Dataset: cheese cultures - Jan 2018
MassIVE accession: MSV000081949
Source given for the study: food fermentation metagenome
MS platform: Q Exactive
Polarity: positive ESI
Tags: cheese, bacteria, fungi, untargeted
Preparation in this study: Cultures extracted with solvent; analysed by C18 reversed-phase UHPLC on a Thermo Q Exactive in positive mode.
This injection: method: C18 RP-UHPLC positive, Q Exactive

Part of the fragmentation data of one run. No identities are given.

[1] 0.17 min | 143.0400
[56.9427] 1; [56.9653] 4; [60.0448] 1; [60.9869] 2; [70.0129] 6; [71.9522] 1; [72.9375] 4; [78.9972] 3; [79.0181] 38; [84.9598] 100; [88.0232] 21; [90.9476] 2; [97.0076] 17; [97.0285] 2; [102.0130] 7; [102.9703] 19; [113.9636] 3; [118.9675] 1; [120.0236] 86; [120.9809] 6; [125.9862] 2; [143.0393] 2

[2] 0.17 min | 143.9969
[56.9653] 3; [60.9869] 2; [70.0128] 1; [71.9522] 1; [78.9973] 3; [79.0181] 11; [84.9598] 100; [88.0233] 5; [97.0077] 10; [102.0130] 3; [102.9703] 18; [104.0082] 2; [120.0236] 34; [120.9808] 7; [121.0270] 1; [121.9662] 3; [122.0193] 55; [125.9864] 2; [143.9969] 2

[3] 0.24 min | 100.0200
[56.9652] 7; [58.9982] 43; [59.9991] 2; [77.0086] 20; [79.0179] 2; [82.0139] 100; [83.0145] 5; [88.0232] 2; [95.0191] 3

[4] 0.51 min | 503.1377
[124.9375] 7; [142.9481] 100; [176.0658] 4; [193.1312] 1; [225.9854] 2; [255.1312] 2; [259.1027] 15; [260.1057] 1; [270.9954] 1; [289.0056] 2; [357.0799] 30; [358.0830] 2

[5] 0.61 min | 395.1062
[70.0654] 2; [80.9480] 3; [82.0653] 2; [84.0809] 2; [110.0601] 28; [181.0971] 35; [182.1005] 2; [203.0791] 81; [204.0826] 3; [214.0065] 1; [215.0162] 21; [221.0898] 32; [222.0926] 1; [276.1434] 1; [305.1103] 24; [306.1143] 2; [333.1061] 1; [335.0842] 2; [338.1430] 11; [349.1015] 4; [377.0957] 6; [395.1063] 100

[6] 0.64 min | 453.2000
[62.9821] 2; [70.0654] 6; [72.0811] 2; [80.9480] 5; [82.9450] 1; [84.0808] 2; [110.0712] 2; [128.0317] 12; [129.1020] 2; [163.0342] 2; [164.9308] 4; [210.0498] 12; [219.1106] 11; [237.1208] 6; [278.1483] 4; [294.1396] 1; [306.1426] 9; [316.1234] 2; [324.1529] 49; [325.1571] 5; [435.1845] 4; [453.1954] 100

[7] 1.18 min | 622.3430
[75.8791] 4; [96.0225] 5; [138.0525] 21; [150.8069] 5; [156.8787] 5; [185.8769] 5; [251.1369] 24; [297.1408] 63; [348.1896] 100

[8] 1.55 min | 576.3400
[52.9871] 3; [63.9832] 4; [70.0654] 6; [84.0444] 4; [110.0716] 7; [111.9481] 4; [127.1065] 4; [138.0528] 16; [138.8541] 5; [251.1367] 24; [348.1891] 100; [349.1921] 7; [375.1840] 4; [404.0895] 4; [538.3707] 4; [545.1404] 5; [550.0308] 4

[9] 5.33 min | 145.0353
[62.9294] 5; [78.9973] 1; [81.0145] 5; [84.9599] 3; [90.0196] 4; [97.0076] 7; [100.0216] 6; [103.9557] 3; [104.0086] 3; [117.0699] 2; [118.0651] 15; [121.9662] 23; [122.0192] 100; [123.0225] 2; [145.0353] 6

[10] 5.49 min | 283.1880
[56.0500] 5; [57.0577] 3; [66.0555] 3; [88.8928] 3; [100.0214] 14; [136.0417] 4; [144.0994] 3; [203.0812] 12; [204.1711] 4; [283.1874] 100

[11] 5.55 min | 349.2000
[56.9653] 8; [57.0704] 9; [100.9909] 4; [131.0019] 28; [149.0123] 56; [167.0232] 7; [219.0903] 17; [223.0481] 6; [237.1003] 16; [275.1153] 50; [279.1090] 4; [293.1274] 20; [349.1989] 100

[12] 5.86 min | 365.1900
[119.0100] 4; [126.0527] 42; [129.9299] 4; [137.0571] 10; [149.0591] 4; [195.0983] 7; [205.0836] 100; [206.9287] 19; [224.9407] 8; [240.2320] 26; [262.2145] 28; [263.1251] 38; [273.1869] 5; [307.2721] 41; [319.1496] 16

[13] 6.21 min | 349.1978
[55.0631] 4; [75.0936] 4; [80.0510] 6; [84.8706] 4; [93.8678] 5; [113.0596] 31; [285.1379] 24; [288.3242] 6; [349.1991] 100

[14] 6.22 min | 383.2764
[84.0809] 10; [151.9294] 5; [273.1867] 6; [321.2754] 100; [322.2776] 10; [383.2793] 82

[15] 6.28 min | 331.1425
[56.9653] 2; [67.0549] 2; [81.0699] 2; [95.0857] 4; [109.1014] 2; [112.9911] 7; [131.0016] 9; [149.0129] 8; [193.1943] 2; [211.1009] 2; [229.1111] 39; [247.1214] 100; [248.1257] 2; [255.1271] 2; [265.1313] 26; [270.1391] 2; [279.1544] 3; [280.2617] 2; [285.1378] 16; [303.1472] 7; [309.1677] 3; [331.1436] 12

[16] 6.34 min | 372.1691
[56.9653] 3; [112.9910] 6; [131.0016] 8; [149.0123] 5; [177.0069] 2; [211.0996] 4; [229.1112] 44; [230.1140] 2; [247.1216] 100; [248.1250] 5; [252.1269] 3; [265.1321] 22; [270.1375] 6; [273.1375] 2; [285.1370] 24; [286.1402] 2; [303.1475] 14; [326.1635] 3; [331.1427] 40; [332.1458] 3; [349.1535] 7; [372.1698] 2

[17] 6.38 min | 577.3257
[70.0655] 4; [78.9149] 2; [112.9911] 3; [131.0015] 4; [149.0124] 7; [158.0719] 2; [217.1697] 2; [229.1111] 34; [247.1216] 100; [247.1473] 3; [265.1322] 28; [270.1371] 4; [285.1368] 29; [303.1470] 32; [321.1596] 8; [331.1425] 71; [332.1460] 3; [349.1533] 15; [372.1696] 4; [394.3980] 2; [457.2850] 4; [459.9377] 2

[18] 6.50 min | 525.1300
[104.0847] 1; [109.0760] 2; [114.0364] 2; [126.0372] 7; [131.0637] 3; [139.0863] 6; [140.0678] 18; [160.0253] 2; [183.0591] 1; [188.0703] 2; [203.0814] 79; [204.0849] 3; [217.0464] 7; [217.0649] 3; [229.0972] 7; [263.0516] 76; [263.0805] 3; [264.0542] 3; [273.0687] 10; [289.0669] 100; [290.0705] 3; [323.0533] 2

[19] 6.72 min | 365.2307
[71.0858] 5; [81.0699] 1; [99.0802] 2; [119.0856] 2; [145.0859] 4; [161.1327] 1; [165.0903] 1; [179.1427] 1; [193.1224] 71; [194.1256] 4; [203.1433] 4; [206.9288] 3; [224.9389] 2; [235.1688] 2; [265.1459] 7; [283.1577] 33; [284.1595] 2; [291.1952] 3; [301.1680] 13; [306.1726] 1; [347.2577] 1; [365.2298] 100

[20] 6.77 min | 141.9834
[56.9653] 9; [58.9611] 1; [59.9306] 2; [60.9581] 2; [61.0075] 1; [70.0128] 20; [75.1000] 1; [79.0180] 100; [88.0232] 48; [97.0285] 2; [102.0339] 3; [113.9635] 1; [116.9720] 2; [118.9674] 12; [141.9829] 1

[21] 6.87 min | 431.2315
[63.8907] 3; [93.0879] 3; [144.0653] 5; [293.1785] 34; [311.1885] 100; [312.1906] 7; [328.1881] 5; [329.1990] 55; [333.1736] 3; [352.2162] 5; [385.2267] 38; [410.4942] 4; [411.7029] 3; [431.2358] 7

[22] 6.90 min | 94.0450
[53.0391] 1; [53.9979] 5; [54.0344] 3; [58.9983] 1; [62.0241] 6; [67.0546] 4; [71.0294] 100; [72.0281] 5; [77.0085] 1; [80.0345] 19; [81.0332] 1; [83.0379] 1; [91.0542] 3

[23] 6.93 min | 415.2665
[70.0655] 4; [119.0856] 100; [120.0892] 4; [152.8987] 3; [191.0589] 4; [209.0701] 4; [315.1622] 7; [333.1733] 19; [351.1835] 3; [415.2664] 75

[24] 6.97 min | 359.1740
[56.9652] 3; [81.0700] 1; [96.9942] 1; [112.9907] 2; [131.0013] 6; [140.9123] 1; [149.0120] 6; [239.1321] 6; [257.1147] 3; [257.1422] 81; [258.1466] 3; [275.1527] 100; [276.1561] 5; [280.1573] 5; [293.1628] 5; [298.1685] 5; [313.1671] 13; [359.1748] 11

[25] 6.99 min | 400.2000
[85.0283] 12; [86.0965] 2; [112.9910] 5; [131.0013] 9; [149.0123] 6; [177.0077] 2; [239.1318] 8; [257.1149] 2; [257.1424] 85; [258.1455] 6; [275.1528] 100; [276.1583] 3; [280.1589] 2; [293.1628] 5; [296.2950] 10; [297.2978] 2; [298.1692] 5; [313.1680] 25; [331.1786] 7; [354.1967] 2; [359.1743] 39; [360.1783] 2

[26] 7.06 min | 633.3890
[112.9910] 3; [131.0019] 6; [149.0125] 8; [239.1308] 7; [257.1424] 88; [258.1461] 7; [275.1529] 100; [276.1564] 7; [280.1585] 5; [293.1642] 5; [298.1692] 5; [313.1682] 30; [314.1714] 3; [331.1791] 26; [349.1901] 3; [354.1956] 2; [359.1743] 74; [360.1786] 6; [377.1851] 7; [400.1991] 3; [495.3368] 3; [513.3455] 6

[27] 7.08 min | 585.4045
[293.1786] 26; [311.1892] 100; [312.1928] 10; [329.1999] 95; [330.2041] 9; [334.2054] 4; [347.2112] 21; [348.2149] 3; [352.2172] 9; [370.2285] 1; [585.4054] 14

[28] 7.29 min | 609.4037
[92.1004] 2; [145.0868] 2; [195.0589] 2; [218.2030] 2; [295.3272] 2; [309.1735] 12; [315.1912] 8; [319.1972] 2; [327.1449] 3; [327.1843] 100; [328.1899] 17; [328.7635] 2; [337.2051] 14; [338.2100] 5; [339.1913] 18; [345.1952] 35; [346.1976] 3; [350.1987] 4; [355.2179] 4; [403.9008] 2; [609.4042] 3

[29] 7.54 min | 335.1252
[81.0699] 15; [109.1017] 13; [123.0802] 15; [165.1277] 16; [224.9055] 11; [253.0873] 11; [275.8707] 11; [279.1925] 14; [335.1264] 100

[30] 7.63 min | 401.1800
[57.0703] 5; [98.9753] 17; [112.9910] 5; [116.9860] 14; [131.0013] 5; [134.9968] 5; [145.0170] 25; [149.0122] 5; [163.0277] 56; [181.0383] 7; [201.0437] 30; [219.0543] 42; [229.1108] 53; [247.1214] 100; [265.1315] 30; [270.1383] 6; [285.1372] 13; [303.1472] 11; [311.2942] 33; [317.1631] 19; [355.1794] 47; [373.1896] 16

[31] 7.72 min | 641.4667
[321.2099] 46; [322.2135] 5; [339.2209] 100; [340.2243] 11; [357.2314] 60; [358.2354] 7; [362.2375] 5; [375.2414] 7; [380.2469] 8; [381.2520] 1; [398.2573] 1; [641.4680] 9

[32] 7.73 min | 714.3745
[62.9822] 5; [88.9975] 35; [90.9768] 2; [116.9921] 3; [162.9072] 13; [249.9525] 1; [273.1801] 100; [274.1836] 8; [373.1044] 4; [374.1120] 3; [376.1294] 30; [377.1308] 3; [389.0992] 3; [390.1085] 5; [394.1396] 7; [400.1297] 2; [405.1352] 4; [414.1448] 1; [420.1522] 4; [641.3502] 2; [714.3754] 25

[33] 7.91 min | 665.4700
[337.2048] 64; [338.2093] 6; [355.2158] 100; [356.2207] 10; [373.2282] 12; [378.2305] 7; [439.1817] 2; [665.4625] 6

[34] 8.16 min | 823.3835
[85.0762] 11; [100.0219] 4; [102.0370] 10; [113.0295] 14; [114.0373] 15; [121.0287] 4; [126.0376] 21; [128.0531] 25; [143.0641] 9; [146.0602] 5; [155.0638] 18; [160.0253] 4; [162.0550] 6; [174.0547] 19; [175.0867] 37; [203.0816] 13; [205.0976] 100; [206.1013] 4; [263.0531] 4; [275.0849] 38; [559.2850] 18; [585.3069] 21

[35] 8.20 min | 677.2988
[85.0965] 3; [87.9220] 3; [94.0656] 2; [181.0268] 3; [184.0735] 12; [234.0910] 3; [238.2773] 3; [279.8463] 3; [364.7366] 3; [409.1751] 81; [410.1773] 12; [471.1321] 5; [621.2361] 6; [677.2987] 100

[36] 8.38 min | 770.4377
[62.9821] 5; [88.9974] 36; [90.9767] 1; [162.9068] 9; [163.9151] 1; [301.2109] 100; [302.2153] 9; [334.4075] 2; [401.1357] 2; [402.1474] 1; [404.1595] 25; [405.1620] 2; [417.1335] 2; [418.1394] 6; [422.1700] 7; [433.1635] 2; [444.1564] 1; [448.1870] 2; [542.7285] 1; [770.4351] 12

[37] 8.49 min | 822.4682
[62.9821] 8; [88.9974] 29; [90.9764] 1; [116.9923] 3; [162.9070] 9; [163.9153] 1; [325.2111] 3; [327.2267] 100; [328.2302] 10; [427.1502] 2; [428.1570] 1; [430.1764] 15; [444.1539] 4; [448.1853] 3; [459.1806] 1; [474.2005] 1; [822.4713] 7

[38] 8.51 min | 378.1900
[131.0002] 8; [157.0157] 9; [167.0368] 9; [170.9949] 17; [174.9900] 28; [181.0524] 14; [185.0108] 26; [189.0055] 76; [195.0682] 10; [199.0262] 13; [203.0214] 24; [211.0260] 10; [215.0210] 8; [225.0419] 17; [229.0365] 13; [239.0576] 14; [253.0733] 11; [267.0887] 9; [335.1512] 31; [336.1705] 9; [337.1671] 100; [338.1707] 8

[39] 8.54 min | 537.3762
[54.0314] 3; [57.0702] 4; [71.0859] 7; [80.8777] 4; [80.9477] 4; [163.8369] 4; [281.2953] 33; [282.2786] 100; [299.3053] 25; [306.7182] 4; [535.6686] 5; [537.3765] 53

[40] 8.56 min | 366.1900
[131.0004] 18; [143.0003] 11; [153.0207] 10; [157.0155] 11; [167.0367] 11; [170.9951] 19; [174.9899] 47; [181.0521] 13; [184.8889] 5; [185.0107] 40; [189.0056] 100; [195.0680] 12; [199.0260] 24; [203.0214] 47; [209.0835] 11; [213.0422] 10; [217.0372] 11; [223.0994] 8; [227.0586] 8; [323.1518] 19; [325.1674] 41; [343.1777] 12

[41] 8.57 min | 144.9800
[57.0340] 4; [62.9295] 18; [71.0495] 7; [80.9400] 1; [81.0145] 1; [85.0399] 2; [89.0597] 3; [103.9556] 11; [118.0651] 1; [120.9650] 3; [121.9662] 100; [144.9822] 13

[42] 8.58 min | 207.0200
[74.9377] 1; [84.9456] 1; [84.9597] 5; [95.0855] 1; [113.9635] 1; [115.9640] 100; [116.9723] 5; [124.0866] 1; [133.9746] 32; [138.9800] 1; [142.9744] 1; [143.9969] 2; [148.0871] 2; [156.9907] 9; [165.1133] 4; [165.9909] 8; [166.0976] 1; [184.0014] 12; [189.1638] 1; [190.0975] 1; [207.0176] 2

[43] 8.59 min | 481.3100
[57.0704] 13; [81.0707] 13; [339.2213] 17; [418.2041] 100; [421.2917] 41; [439.3037] 60; [440.3072] 26; [481.3044] 67

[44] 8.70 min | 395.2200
[116.9720] 33; [116.9844] 21; [131.0003] 17; [145.0159] 19; [158.9951] 33; [170.9950] 16; [173.0107] 55; [174.9900] 62; [177.0058] 38; [181.0523] 15; [185.0107] 17; [187.0264] 22; [189.0056] 64; [191.0214] 19; [195.0674] 12; [199.0264] 15; [203.0211] 18; [209.0831] 16; [313.1668] 40; [331.1777] 100; [349.1884] 52; [354.1948] 17

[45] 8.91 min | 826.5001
[62.9822] 4; [88.9975] 37; [90.9770] 2; [162.9070] 9; [177.1127] 2; [190.9385] 2; [249.9494] 2; [315.7915] 2; [329.2425] 100; [330.2455] 6; [432.1906] 22; [446.1730] 6; [450.2005] 6; [461.2006] 2; [826.4965] 7

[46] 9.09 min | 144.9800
[62.9294] 16; [71.0494] 2; [80.9398] 1; [85.0396] 2; [88.0756] 1; [103.9555] 11; [120.9651] 3; [121.9661] 100; [144.9821] 12

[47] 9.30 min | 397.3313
[55.0548] 7; [57.0704] 80; [67.0546] 9; [69.0703] 33; [71.0495] 66; [71.0858] 86; [80.9479] 6; [81.0700] 38; [83.0857] 25; [85.0650] 13; [85.1015] 30; [95.0857] 73; [97.1009] 25; [99.0802] 47; [109.1011] 32; [111.1166] 11; [123.1168] 12; [133.9748] 7; [160.8825] 6; [258.2242] 6; [397.3339] 100

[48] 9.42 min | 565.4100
[57.0704] 11; [57.9443] 6; [68.0576] 7; [71.0858] 15; [81.0698] 8; [85.1015] 9; [91.0580] 7; [95.0855] 16; [109.1010] 9; [238.7908] 7; [253.1413] 9; [271.1902] 8; [310.3095] 11; [358.7371] 8; [386.8760] 8; [565.4046] 100

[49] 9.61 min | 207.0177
[58.0655] 2; [83.0605] 3; [115.9641] 100; [116.0529] 3; [116.9724] 4; [124.0869] 3; [133.9746] 31; [148.0865] 4; [156.9909] 10; [165.1016] 2; [165.1136] 12; [165.9910] 7; [166.0973] 4; [184.0016] 11; [190.0969] 2; [207.0173] 2

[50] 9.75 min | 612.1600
[57.0704] 3; [71.0493] 4; [71.0859] 3; [73.0472] 10; [81.0701] 3; [91.0574] 24; [95.0854] 2; [167.0558] 3; [223.0639] 55; [224.0646] 4; [225.0429] 41; [227.0233] 4; [268.9792] 2; [281.0511] 11; [283.0299] 3; [285.0094] 15; [297.0814] 15; [299.0612] 100; [299.2213] 17; [300.0616] 13; [355.0700] 45; [356.0721] 8

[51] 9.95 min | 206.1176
[102.9561] 1; [115.9641] 100; [116.9728] 4; [124.0873] 1; [133.9746] 34; [138.9802] 2; [142.9753] 1; [156.9908] 11; [165.1139] 4; [165.9909] 8; [166.0978] 1; [184.0015] 13; [190.0979] 1

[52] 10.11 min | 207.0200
[58.0655] 1; [84.9458] 1; [115.9641] 100; [116.9725] 4; [124.0870] 1; [133.9746] 33; [138.9800] 1; [142.9749] 1; [148.0869] 1; [156.9908] 10; [165.1132] 4; [165.9910] 7; [166.0976] 1; [184.0015] 12; [190.0970] 1; [207.0177] 2

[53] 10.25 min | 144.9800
[62.9295] 17; [103.9555] 11; [120.9648] 3; [121.9661] 100; [122.9692] 1; [144.9821] 13

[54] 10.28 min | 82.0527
[54.0344] 100; [67.0294] 20; [82.0526] 38

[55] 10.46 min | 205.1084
[58.0656] 2; [115.9641] 100; [116.9717] 3; [124.0869] 2; [133.9746] 37; [148.0868] 3; [156.9907] 11; [165.1136] 9; [165.9910] 8; [166.0974] 4; [184.0015] 11

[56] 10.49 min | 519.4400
[57.0704] 9; [92.0570] 6; [177.0547] 36; [386.1335] 9; [426.2020] 8; [443.3976] 8; [519.4392] 100

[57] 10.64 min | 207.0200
[58.0655] 3; [83.0606] 1; [115.9641] 100; [116.0530] 2; [116.9718] 4; [123.0441] 3; [124.0872] 3; [133.9746] 30; [138.9802] 1; [148.0867] 4; [156.9908] 10; [164.1179] 1; [165.1136] 9; [165.9910] 7; [166.0975] 3; [184.0017] 10; [190.0970] 3; [207.0176] 1

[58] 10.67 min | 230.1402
[75.9495] 6; [118.9489] 7; [148.0867] 27; [162.9856] 7; [165.9626] 13; [230.1419] 100

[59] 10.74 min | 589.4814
[51.0262] 5; [86.8831] 7; [354.2177] 9; [426.8661] 8; [478.5835] 10; [589.4796] 100

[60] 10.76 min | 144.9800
[62.9295] 16; [103.9555] 11; [120.9649] 2; [121.9662] 100; [122.9695] 1; [144.9821] 13

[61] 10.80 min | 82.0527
[54.0343] 100; [55.0546] 11; [65.9452] 9; [70.9122] 9; [82.0527] 44

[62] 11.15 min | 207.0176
[58.0656] 3; [115.9641] 100; [116.0528] 2; [116.9722] 4; [124.0868] 3; [133.9746] 31; [148.0870] 3; [156.9906] 10; [165.1018] 1; [165.1138] 8; [165.9911] 8; [166.0978] 1; [184.0016] 11; [207.0175] 2

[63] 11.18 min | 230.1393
[58.9520] 4; [121.9726] 7; [136.9584] 5; [148.0871] 21; [149.0829] 6; [165.9630] 24; [189.1141] 11; [221.1457] 5; [230.1420] 100
